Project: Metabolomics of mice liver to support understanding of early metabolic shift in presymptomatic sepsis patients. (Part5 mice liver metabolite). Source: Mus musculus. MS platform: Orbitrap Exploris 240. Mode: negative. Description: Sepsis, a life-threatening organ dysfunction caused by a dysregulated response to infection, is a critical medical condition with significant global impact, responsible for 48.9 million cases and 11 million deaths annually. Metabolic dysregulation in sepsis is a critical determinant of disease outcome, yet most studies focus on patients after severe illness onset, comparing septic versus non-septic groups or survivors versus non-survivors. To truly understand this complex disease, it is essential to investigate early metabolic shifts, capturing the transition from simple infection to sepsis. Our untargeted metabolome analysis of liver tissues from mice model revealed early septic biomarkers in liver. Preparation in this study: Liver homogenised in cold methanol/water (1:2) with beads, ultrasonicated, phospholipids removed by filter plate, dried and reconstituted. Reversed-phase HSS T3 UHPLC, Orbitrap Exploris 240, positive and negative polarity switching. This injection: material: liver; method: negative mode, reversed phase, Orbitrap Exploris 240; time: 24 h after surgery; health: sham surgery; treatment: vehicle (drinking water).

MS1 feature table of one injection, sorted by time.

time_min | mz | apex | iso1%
5.57 | 294.030 | 6.4e4 | -
5.57 | 308.007 | 5.8e4 | -
5.57 | 282.007 | 5.5e4 | -
5.57 | 301.934 | 5.3e4 | -
5.57 | 256.973 | 5.2e4 | -
5.57 | 293.939 | 5.1e4 | -
5.57 | 353.020 | 4.7e4 | -
5.57 | 749.939 | 4.2e4 | -
5.58 | 298.966 | 2.4e5 | -
5.58 | 376.982 | 1.5e5 | -
5.58 | 483.294 | 1.2e5 | -
5.58 | 290.934 | 8.6e4 | -
5.58 | 300.963 | 8.1e4 | -
5.58 | 361.105 | 7.5e4 | -
5.58 | 321.972 | 6.5e4 | -
5.58 | 630.867 | 6.3e4 | -
5.58 | 244.130 | 6.0e4 | -
5.58 | 324.913 | 5.2e4 | -
5.58 | 347.037 | 4.9e4 | -
5.59 | 382.006 | 2.9e5 | 15
5.59 | 288.937 | 1.4e5 | -
5.59 | 371.977 | 1.4e5 | 24
5.59 | 422.987 | 6.8e4 | -
5.59 | 366.953 | 6.3e4 | -
5.59 | 326.911 | 5.3e4 | -
5.59 | 158.908 | 5.1e4 | -
5.59 | 302.136 | 4.4e4 | -
5.60 | 170.833 | 1.3e5 | -
5.60 | 566.784 | 4.4e4 | -
5.61 | 126.881 | 3.4e5 | -
5.61 | 164.836 | 2.2e5 | -
5.61 | 128.878 | 2.2e5 | -
5.61 | 188.986 | 2.0e5 | -
5.61 | 400.170 | 1.6e5 | -
5.61 | 258.146 | 1.6e5 | -
5.61 | 256.955 | 1.3e5 | -
5.61 | 240.855 | 8.0e4 | -
5.61 | 357.089 | 6.8e4 | -
5.61 | 159.869 | 4.6e4 | -
5.63 | 474.257 | 1.8e5 | -
5.63 | 238.858 | 1.2e5 | -
5.63 | 189.858 | 1.2e5 | -
5.63 | 735.489 | 1.2e5 | 40
5.63 | 418.091 | 9.4e4 | -
5.63 | 195.811 | 5.9e4 | -
5.63 | 407.230 | 5.1e4 | -
5.63 | 366.131 | 5.0e4 | -
5.63 | 404.022 | 4.9e4 | -
5.63 | 346.047 | 4.9e4 | -
5.63 | 141.868 | 4.7e4 | -
5.63 | 620.353 | 4.6e4 | -
5.63 | 158.847 | 4.6e4 | -
5.64 | 201.124 | 2.7e5 | -
5.64 | 187.861 | 1.9e5 | -
5.64 | 197.890 | 1.1e5 | -
5.64 | 639.177 | 1.1e5 | -
5.64 | 168.836 | 8.9e4 | -
5.64 | 216.981 | 6.7e4 | -
5.65 | 170.871 | 2.9e5 | -
5.65 | 172.868 | 2.0e5 | -
5.65 | 288.157 | 1.4e5 | -
5.65 | 432.003 | 1.1e5 | -
5.65 | 421.974 | 1.0e5 | -
5.65 | 210.950 | 5.5e4 | -
5.65 | 393.039 | 5.5e4 | -
5.65 | 174.865 | 5.2e4 | -
5.65 | 354.144 | 4.9e4 | -
5.65 | 432.160 | 4.7e4 | -
5.66 | 415.231 | 4.2e4 | -
5.67 | 388.173 | 3.0e5 | 16
5.67 | 317.126 | 1.0e5 | -
5.67 | 424.058 | 7.5e4 | -
5.67 | 414.029 | 6.6e4 | -
5.68 | 187.109 | 1.7e5 | -
5.68 | 306.008 | 1.4e5 | -
5.68 | 380.230 | 1.2e5 | -
5.68 | 316.036 | 1.1e5 | -
5.68 | 341.984 | 8.3e4 | -
5.68 | 343.981 | 5.9e4 | -
5.68 | 399.273 | 5.4e4 | -
5.68 | 285.107 | 4.2e4 | -
5.69 | 547.220 | 7.2e4 | -
5.69 | 249.063 | 6.5e4 | -
5.69 | 316.801 | 4.6e4 | -
5.70 | 172.830 | 8.0e4 | -
5.72 | 219.845 | 2.4e5 | -
5.72 | 207.837 | 2.2e5 | -
5.72 | 205.840 | 2.1e5 | -
5.72 | 221.842 | 1.6e5 | -
5.72 | 197.902 | 1.3e5 | -
5.72 | 167.928 | 1.2e5 | -
5.72 | 921.966 | 9.5e4 | 98
5.72 | 163.847 | 8.9e4 | -
5.72 | 346.162 | 8.5e4 | -
5.72 | 255.822 | 7.3e4 | -
5.72 | 197.808 | 7.2e4 | -
5.72 | 209.834 | 7.2e4 | -
5.72 | 238.875 | 7.0e4 | -
5.72 | 201.889 | 6.9e4 | -
5.72 | 257.819 | 6.7e4 | -
5.72 | 316.188 | 6.5e4 | -
5.72 | 148.879 | 6.4e4 | -
5.72 | 275.880 | 5.6e4 | -
5.72 | 228.846 | 5.0e4 | -
5.72 | 267.848 | 4.8e4 | -
5.72 | 189.870 | 4.3e4 | -
5.72 | 332.183 | 4.2e4 | -
5.73 | 229.874 | 2.6e5 | -
5.73 | 211.918 | 2.0e5 | -
5.73 | 231.135 | 1.1e5 | -
5.73 | 231.871 | 9.0e4 | -
5.73 | 161.850 | 8.9e4 | -
5.73 | 223.902 | 5.8e4 | -
5.73 | 265.851 | 5.3e4 | -
5.73 | 187.873 | 5.1e4 | -
5.73 | 91.912 | 4.5e4 | -
5.73 | 303.913 | 4.5e4 | -
5.73 | 233.861 | 4.5e4 | -
5.74 | 239.903 | 1.8e5 | -
5.74 | 389.053 | 8.4e4 | -
5.74 | 338.184 | 8.3e4 | -
5.74 | 129.867 | 6.4e4 | -
5.74 | 213.915 | 6.2e4 | -
5.74 | 379.024 | 6.0e4 | -
5.74 | 248.904 | 5.9e4 | -
5.74 | 368.995 | 5.9e4 | -
5.74 | 338.136 | 5.9e4 | -
5.74 | 133.907 | 5.4e4 | -
5.74 | 344.055 | 5.3e4 | -
5.75 | 727.343 | 1.2e5 | 31
5.75 | 371.266 | 9.3e4 | -
5.75 | 917.414 | 9.1e4 | -
5.75 | 257.914 | 8.4e4 | -
5.75 | 360.178 | 7.4e4 | -
5.75 | 511.793 | 6.0e4 | -
5.75 | 199.899 | 5.2e4 | -
5.75 | 293.885 | 4.4e4 | -
5.76 | 414.029 | 8.0e4 | -
5.76 | 424.058 | 7.1e4 | -
5.77 | 273.109 | 1.1e5 | -
5.77 | 277.119 | 8.9e4 | -
5.77 | 471.294 | 8.4e4 | -
5.77 | 543.327 | 8.0e4 | -
5.78 | 259.130 | 2.8e5 | 15
5.78 | 358.198 | 2.0e5 | -
5.78 | 593.311 | 1.4e5 | 60
5.78 | 421.210 | 1.4e5 | -
5.78 | 378.945 | 9.8e4 | -
5.78 | 290.115 | 8.5e4 | -
5.78 | 380.942 | 7.6e4 | -
5.78 | 386.016 | 7.1e4 | -
5.78 | 367.003 | 5.1e4 | -
5.78 | 403.068 | 5.0e4 | -
5.78 | 301.026 | 4.8e4 | -
5.78 | 370.994 | 4.7e4 | -
5.79 | 345.973 | 3.1e5 | 13
5.79 | 344.965 | 3.0e5 | -
5.79 | 317.021 | 2.3e5 | -
5.79 | 543.108 | 2.3e5 | -
5.79 | 526.103 | 2.0e5 | -
5.79 | 507.131 | 2.0e5 | -
5.79 | 272.024 | 2.0e5 | -
5.79 | 281.099 | 1.6e5 | -
5.79 | 288.067 | 1.5e5 | -
5.79 | 527.109 | 1.5e5 | -
5.79 | 318.029 | 1.4e5 | -
5.79 | 417.953 | 1.2e5 | -
5.79 | 254.080 | 9.5e4 | -
5.79 | 366.983 | 9.3e4 | -
5.79 | 286.091 | 8.9e4 | -
5.79 | 350.172 | 8.8e4 | -
5.79 | 329.998 | 7.4e4 | -
5.79 | 244.100 | 7.3e4 | -
5.79 | 353.967 | 7.2e4 | -
5.79 | 589.286 | 6.7e4 | -
5.79 | 407.924 | 6.7e4 | -
5.79 | 304.996 | 6.4e4 | -
5.79 | 461.172 | 6.1e4 | -
5.79 | 385.008 | 6.0e4 | -
5.79 | 335.019 | 5.8e4 | -
5.79 | 402.980 | 5.5e4 | -
5.79 | 365.974 | 5.1e4 | -
5.79 | 331.006 | 4.9e4 | -
5.79 | 219.101 | 4.3e4 | -
5.81 | 380.031 | 2.3e5 | 18
5.81 | 370.003 | 2.0e5 | -
5.81 | 359.974 | 1.5e5 | -
5.81 | 380.183 | 1.4e5 | -
5.81 | 361.971 | 8.0e4 | -
5.81 | 335.034 | 6.5e4 | -
5.81 | 371.999 | 6.4e4 | -
5.82 | 247.112 | 2.7e5 | -
5.82 | 374.981 | 5.9e4 | -
5.83 | 286.177 | 9.5e4 | -
5.84 | 126.881 | 3.1e5 | -
5.84 | 245.114 | 3.0e5 | -
5.84 | 227.104 | 1.2e5 | -
5.84 | 456.294 | 9.7e4 | -
5.84 | 332.032 | 8.2e4 | -
5.84 | 130.087 | 6.0e4 | -
